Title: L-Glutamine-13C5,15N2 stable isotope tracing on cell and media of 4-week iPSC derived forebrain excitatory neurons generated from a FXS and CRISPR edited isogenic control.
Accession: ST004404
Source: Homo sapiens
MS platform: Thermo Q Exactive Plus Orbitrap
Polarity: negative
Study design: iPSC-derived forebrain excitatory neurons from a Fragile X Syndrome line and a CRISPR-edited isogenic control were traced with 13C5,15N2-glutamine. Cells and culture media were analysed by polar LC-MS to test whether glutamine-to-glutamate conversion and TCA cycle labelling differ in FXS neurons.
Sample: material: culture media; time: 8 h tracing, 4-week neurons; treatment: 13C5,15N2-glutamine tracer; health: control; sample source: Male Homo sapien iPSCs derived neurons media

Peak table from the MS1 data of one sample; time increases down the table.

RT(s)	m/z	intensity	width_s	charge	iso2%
508	240.089	7.7e5	29	-	-
508	215.093	6.6e5	33	-	-
508	269.116	5.7e5	34	-	-
508	252.100	5.7e5	24	-	-
508	257.116	5.3e5	27	-	-
508	253.084	5.2e5	40	-	-
508	181.051	5.0e5	24	-	-
508	259.095	4.8e5	25	-	-
508	104.062	4.6e5	23	-	-
508	215.068	4.6e5	35	-	-
508	266.116	4.3e5	30	-	-
508	278.116	4.1e5	21	-	-
508	198.042	4.1e5	10	-	-
508	268.096	3.7e5	36	-	-
508	192.041	3.6e5	33	-	-
508	242.068	3.5e5	29	-	-
508	254.116	3.0e5	10	-	-
508	203.076	2.9e5	7	-	-
508	188.065	2.9e5	10	-	-
508	276.101	2.8e5	8	-	-
508	258.111	2.7e5	4	-	-
508	265.121	2.5e5	4	-	-
508	262.095	2.3e5	14	-	-
508	261.111	2.1e5	8	-	-
508	298.106	2.1e5	27	-	-
508	320.127	2.0e5	4	-	-
508	305.127	1.9e5	6	-	-
508	306.111	1.8e5	27	-	-
508	243.063	1.8e5	11	-	-
508	247.095	1.8e5	11	-	-
508	295.095	1.8e5	4	-	-
508	325.117	1.5e5	4	-	-
509	80.964	9.2e5	84	-	-
510	282.111	4.3e5	34	-	-
510	201.041	3.3e5	24	-	-
510	165.066	3.1e5	37	-	-
510	253.121	2.8e5	28	-	-
510	233.104	2.5e5	27	-	-
510	252.089	2.4e5	40	-	-
510	120.032	2.2e5	8	-	-
510	251.069	2.1e5	8	-	-
510	243.089	2.1e5	13	-	-
510	225.053	1.8e5	6	-	-
510	238.093	1.7e5	4	-	-
510	292.132	1.7e5	17	-	-
510	233.079	1.6e5	4	-	-
512	133.059	1.1e6	47	-	-
512	110.024	8.8e5	67	-	-
512	103.058	7.6e5	20	-	-
512	178.047	6.5e5	25	-	-
512	105.065	5.3e5	23	-	-
512	100.998	4.8e5	11	-	-
512	107.065	4.5e5	23	-	-
512	121.028	3.7e5	8	-	-
512	127.014	3.7e5	17	-	-
512	167.045	3.3e5	33	-	-
512	129.045	3.3e5	40	-	-
512	131.047	3.3e5	14	-	-
512	176.093	2.6e5	8	-	-
512	205.109	2.4e5	10	-	-
512	206.057	2.3e5	7	-	-
512	122.043	2.2e5	6	-	-
512	191.019	2.0e5	7	-	-
512	307.106	1.7e5	7	-	-
512	309.111	1.5e5	6	-	-
512	315.081	1.4e5	4	-	-
512	226.110	3.3e5	30	-	-
513	115.002	1.0e6	25	-	-
513	149.049	9.8e5	23	-	-
513	103.052	7.7e5	24	-	-
513	124.014	5.8e5	18	-	-
513	158.054	5.3e5	41	-	-
513	132.041	4.6e5	24	-	-
513	131.060	4.2e5	34	-	-
513	180.060	3.9e5	21	-	-
513	294.111	3.3e5	32	1	-
513	115.039	3.1e5	17	-	-
513	72.008	3.0e5	35	-	-
513	131.038	2.7e5	6	-	-
513	129.055	2.6e5	7	-	-
513	228.053	2.4e5	17	-	-
513	300.122	1.9e5	6	-	-
513	293.116	1.8e5	7	1	19
515	95.960	4.7e5	20	-	-
515	256.121	2.2e5	17	-	-
515	245.062	2.2e5	6	-	-
516	174.034	6.4e5	11	-	-
516	251.105	5.8e5	32	-	-
516	174.114	2.7e5	8	-	-
516	329.112	2.3e5	10	-	-
516	85.028	2.2e5	8	-	-
516	333.122	1.6e5	8	-	-
518	212.094	1.2e6	45	-	-
518	190.062	7.4e5	65	-	-
518	218.068	7.2e5	41	-	-
518	197.083	5.8e5	34	-	-
518	228.064	5.5e5	13	-	-
518	201.089	5.4e5	34	-	-
518	108.032	5.2e5	27	-	-
518	160.070	5.0e5	40	-	-
518	164.065	3.9e5	35	-	-
518	96.044	3.7e5	18	-	-
518	167.057	3.5e5	34	-	-
518	185.057	3.5e5	17	-	-
518	179.093	3.4e5	14	-	-
518	183.062	3.0e5	13	-	-
518	270.111	2.9e5	25	-	-
518	148.014	2.9e5	30	-	-
518	321.122	2.7e5	6	-	-
518	217.109	2.6e5	7	-	-
518	167.035	2.5e5	10	-	-
518	99.055	2.3e5	8	-	-
518	195.052	2.3e5	18	-	-
518	287.127	2.0e5	17	-	-
518	196.072	2.0e5	24	-	-
518	268.121	1.8e5	4	-	-
518	249.099	1.6e5	4	-	-
518	308.127	2.2e5	28	-	-
519	203.093	1.2e6	34	-	-
519	200.057	1.2e6	41	-	-
519	159.030	1.2e6	40	-	-
519	199.062	1.2e6	45	-	-
519	168.042	1.1e6	20	-	-
519	158.035	1.1e6	34	-	-
519	204.089	1.1e6	41	-	-
519	230.105	1.1e6	27	-	-
519	255.100	1.0e6	29	-	-
519	191.093	1.0e6	34	-	-
519	241.084	9.8e5	27	-	-
519	217.073	9.0e5	31	-	-
519	243.100	9.0e5	40	1	-
519	237.089	8.9e5	35	-	-
519	182.047	8.9e5	34	-	-
519	172.051	8.7e5	40	-	-
519	149.035	8.6e5	45	-	-
519	176.057	8.4e5	35	-	-
519	226.073	8.3e5	40	-	-
519	232.084	8.3e5	36	-	-
519	229.084	8.3e5	33	-	-
519	242.105	8.2e5	26	-	-
519	177.041	8.1e5	40	-	-
519	176.082	7.9e5	35	-	-
519	115.029	7.8e5	45	-	-
519	227.105	7.0e5	23	-	-
519	244.084	6.8e5	27	-	-
519	212.057	6.6e5	27	-	-
519	223.073	6.5e5	30	-	-
519	220.084	6.4e5	18	-	-
519	267.100	6.3e5	22	-	-
519	230.068	6.1e5	36	-	-
519	189.041	6.1e5	33	-	-
519	218.104	6.1e5	28	-	-
519	224.094	6.0e5	35	-	-
519	187.073	5.9e5	34	-	-
519	227.068	5.7e5	11	-	-
519	192.077	5.5e5	33	-	-
519	231.100	5.5e5	5	-	-
519	271.095	5.3e5	19	-	-
519	246.100	5.2e5	40	-	-
519	264.101	5.0e5	17	-	-
519	137.071	5.0e5	27	-	-
519	197.058	4.9e5	25	-	-
519	238.084	4.9e5	6	-	-
519	214.109	4.8e5	25	-	-
519	258.100	4.8e5	32	-	-
519	222.078	4.6e5	25	-	-
519	254.105	4.6e5	18	-	-
519	186.041	4.6e5	28	-	-
519	273.111	4.5e5	20	-	-
519	93.044	4.5e5	35	-	-
519	137.054	4.4e5	33	-	-
519	164.057	4.3e5	33	-	-
519	204.052	4.3e5	18	-	-
519	231.089	4.3e5	30	-	-
519	95.060	4.3e5	67	-	-
519	285.111	4.2e5	24	-	-
519	239.069	4.2e5	21	-	-
519	178.073	4.2e5	33	-	-
519	256.084	4.1e5	23	-	-
519	149.082	4.1e5	47	-	-
519	134.054	4.0e5	25	-	-
519	195.067	4.0e5	24	-	-
519	197.046	3.9e5	18	-	-
519	211.062	3.8e5	13	-	-
519	234.099	3.8e5	30	-	-
519	168.077	3.7e5	45	-	-
519	249.089	3.7e5	35	-	-
519	121.027	3.7e5	7	-	-
519	226.084	3.7e5	21	-	-
519	215.105	3.6e5	25	-	-
519	235.074	3.6e5	20	-	-
519	229.073	3.6e5	25	-	-
519	257.079	3.5e5	29	-	-
519	227.094	3.5e5	11	-	-
519	221.068	3.5e5	24	-	-
519	245.079	3.4e5	18	-	-
519	296.127	3.2e5	35	-	-
519	224.058	3.2e5	13	-	-
519	280.096	3.1e5	33	-	-
519	283.095	3.1e5	14	-	-
519	238.073	3.0e5	30	-	-
519	151.025	2.9e5	7	-	-
519	221.104	2.9e5	20	-	-
519	145.015	2.9e5	6	-	-
519	248.079	2.9e5	28	-	-
519	279.100	2.9e5	25	-	-
519	284.127	2.9e5	18	-	-
519	286.106	2.8e5	4	-	-
519	283.132	2.7e5	14	-	-
519	245.116	2.7e5	18	-	-
519	312.122	2.6e5	6	-	-
519	233.068	2.5e5	20	-	-
519	235.083	2.4e5	24	-	-
519	223.083	2.4e5	8	-	-
519	160.087	2.4e5	14	-	-
519	225.078	2.3e5	8	-	-
519	246.063	2.3e5	4	-	-
519	84.044	2.3e5	7	-	-
519	211.081	2.3e5	7	-	-
519	272.116	2.3e5	8	-	-
519	266.080	2.2e5	4	-	-
519	260.079	2.2e5	13	-	-
519	270.100	2.2e5	27	-	-
519	309.122	2.2e5	8	-	-
519	274.095	2.2e5	4	-	-
519	254.080	2.2e5	4	-	-
519	310.106	2.2e5	14	-	-
519	279.111	2.1e5	4	-	-
519	248.115	2.1e5	14	-	-
519	289.106	2.0e5	4	-	-
519	299.127	2.0e5	7	-	-
519	291.111	2.0e5	10	-	-
519	229.092	1.9e5	8	-	-
519	232.120	1.9e5	8	-	-
519	233.079	1.9e5	6	-	-
519	229.109	1.9e5	4	-	-
519	234.063	1.8e5	8	-	-
519	324.122	1.8e5	16	-	-
519	326.138	1.8e5	10	-	-
519	231.052	1.8e5	4	-	-
519	276.110	1.7e5	4	-	-
519	290.116	1.7e5	23	-	-
520	122.984	6.7e5	20	-	-
520	152.011	4.6e5	20	-	-
520	280.036	2.6e5	13	-	-
520	139.061	2.5e5	14	-	-
522	121.028	3.9e5	10	-	-
522	242.116	1.8e5	4	-	-
523	91.049	4.1e5	10	-	-
523	199.170	2.5e5	13	-	-
523	245.063	2.2e5	10	-	-
525	137.040	8.9e5	13	-	-
525	134.030	8.7e5	13	-	-
525	135.039	8.3e5	11	-	-
525	135.033	6.4e5	11	-	-
525	89.042	3.4e5	18	-	-
525	199.081	2.3e5	13	-	-
525	204.077	2.1e5	21	-	-
526	109.003	9.1e5	7	-	-
526	98.035	8.4e5	55	-	-
526	79.029	8.0e5	16	-	-
526	141.030	6.3e5	35	-	-
526	100.998	6.3e5	6	-	-
526	136.014	6.2e5	33	-	-
526	94.040	5.7e5	35	-	-
526	115.050	5.2e5	59	-	-
526	84.019	4.7e5	20	-	-
526	139.014	4.1e5	9	-	-
526	141.066	3.8e5	40	-	-
526	106.043	3.7e5	9	-	-
526	85.003	3.5e5	6	-	-
526	89.036	3.5e5	25	-	-
526	93.027	3.1e5	7	-	-
526	156.041	3.0e5	7	-	-
526	119.048	2.8e5	7	-	-
526	85.039	2.7e5	7	-	-
526	166.025	2.7e5	11	-	-
526	163.025	2.5e5	11	-	-
526	154.025	2.4e5	6	-	-
526	162.041	2.4e5	10	-	-
526	260.115	2.3e5	41	-	-
526	108.027	2.0e5	6	-	-
526	250.094	1.9e5	4	-	-
526	195.088	1.8e5	6	-	-
526	151.025	1.8e5	6	-	-
526	122.043	1.7e5	9	-	-
526	242.080	1.6e5	7	-	-
526	233.079	1.6e5	4	-	-
526	165.030	1.6e5	6	-	-
526	255.064	1.5e5	4	-	-
527	128.932	1.9e5	9	-	-
527	147.075	1.5e5	11	-	-
529	334.126	3.7e5	12	-	-
529	99.055	2.2e5	16	-	-
530	194.012	6.3e5	10	-	-
530	121.028	4.0e5	9	-	-
532	73.028	2.7e5	49	-	-
532	126.935	2.6e5	270	-	-
532	145.040	1.7e5	9	-	-
532	152.072	1.7e5	7	-	-
533	341.005	1.6e5	9	-	-
535	426.023	1.2e6	14	1	-
535	87.007	8.7e5	30	-	-
535	84.027	3.8e5	11	-	-
535	93.027	2.2e5	10	-	-
535	126.055	1.9e5	17	-	-
535	185.057	1.6e5	9	-	-
535	138.019	1.6e5	11	-	-
535	215.076	1.6e5	6	-	-
535	165.030	1.4e5	6	-	-
537	129.018	1.2e6	24	-	-
537	150.039	4.4e5	17	-	-
537	111.008	2.6e5	27	-	-
537	303.032	2.3e5	6	-	-
537	273.039	1.5e5	16	-	-
538	610.076	5.3e5	14	-	-
539	73.016	1.2e6	6	-	-
539	72.992	2.1e5	10	-	-
539	85.039	1.8e5	9	-	-
539	487.101	1.5e5	14	-	-
539	611.079	5.4e5	14	-	-
540	606.076	9.2e5	14	-	-
540	100.998	3.9e5	10	-	-
540	121.003	3.6e5	10	-	-
540	124.014	3.5e5	11	-	-
540	84.019	3.4e5	10	-	-
540	203.068	3.1e5	47	-	-
540	121.032	3.0e5	14	-	-
540	156.041	2.6e5	9	-	-
540	163.069	2.5e5	11	-	-
540	99.007	2.5e5	23	-	-
540	232.010	2.4e5	11	-	-
540	197.046	2.3e5	9	-	-
540	203.076	2.3e5	14	-	-
540	112.003	2.3e5	9	-	-
540	192.088	2.3e5	11	-	-
540	120.032	2.2e5	10	-	-
540	139.061	2.2e5	10	-	-
540	163.025	2.2e5	4	-	-
540	175.098	2.1e5	16	-	-
540	208.062	2.0e5	4	-	-
540	118.021	2.0e5	13	-	-
540	256.121	2.0e5	7	-	-
540	260.079	1.9e5	4	-	-
540	110.071	1.9e5	6	-	-
540	211.062	1.9e5	7	-	-
540	236.094	1.8e5	4	-	-
540	176.093	1.8e5	14	-	-
540	122.043	1.7e5	9	-	-
540	271.132	1.6e5	9	-	-
540	295.095	1.5e5	4	-	-
540	136.039	1.5e5	6	-	-
540	124.059	1.4e5	6	-	-
540	147.075	1.4e5	9	-	-
542	612.078	2.4e5	16	-	-
542	258.039	1.6e5	17	-	-
542	398.956	1.5e5	10	-	-
543	209.030	3.2e5	23	-	-
543	379.029	2.7e5	10	-	-
543	338.989	9.5e5	10	1	-
543	361.018	6.3e5	11	1	-
543	246.968	3.8e5	15	-	-
545	324.946	1.7e5	15	-	-
545	613.141	3.2e5	17	1	20
546	83.013	1.7e5	20	-	-
546	172.957	1.5e5	10	-	-
547	147.020	4.9e5	14	-	-
547	102.027	4.1e5	14	-	-
549	146.017	7.5e5	14	-	-
549	148.023	7.3e5	14	1	-
549	104.033	3.0e5	14	-	-
549	103.030	2.7e5	14	-	-
550	105.037	8.2e5	14	-	-
550	303.013	2.3e5	6	-	-
550	281.031	2.0e5	10	-	-
550	193.035	1.4e5	17	-	-
552	135.020	8.2e5	6	-	-
552	168.993	7.6e5	14	-	-
552	347.040	1.9e5	16	-	-
553	94.003	5.4e5	6	-	-
553	259.971	2.5e5	9	-	-
553	357.948	1.8e5	9	-	-
553	143.035	1.8e5	9	-	-
553	84.027	1.6e5	7	-	-
553	84.019	1.6e5	7	-	-
553	275.125	1.5e5	16	1	-
553	108.032	1.5e5	6	-	-
553	149.082	1.4e5	6	-	-
556	229.012	8.5e5	13	1	-
556	467.092	2.8e5	19	-	-
556	326.989	1.7e5	12	-	-
556	266.968	1.5e5	12	-	-
558	91.021	2.5e5	39	-	-
558	219.978	1.4e5	12	-	-
559	237.989	1.1e6	13	1	-
559	133.065	1.5e5	23	-	-
562	107.024	1.1e6	7	-	-
562	108.019	1.1e6	7	-	-
562	125.035	7.3e5	6	-	-
562	98.973	6.0e5	9	-	-
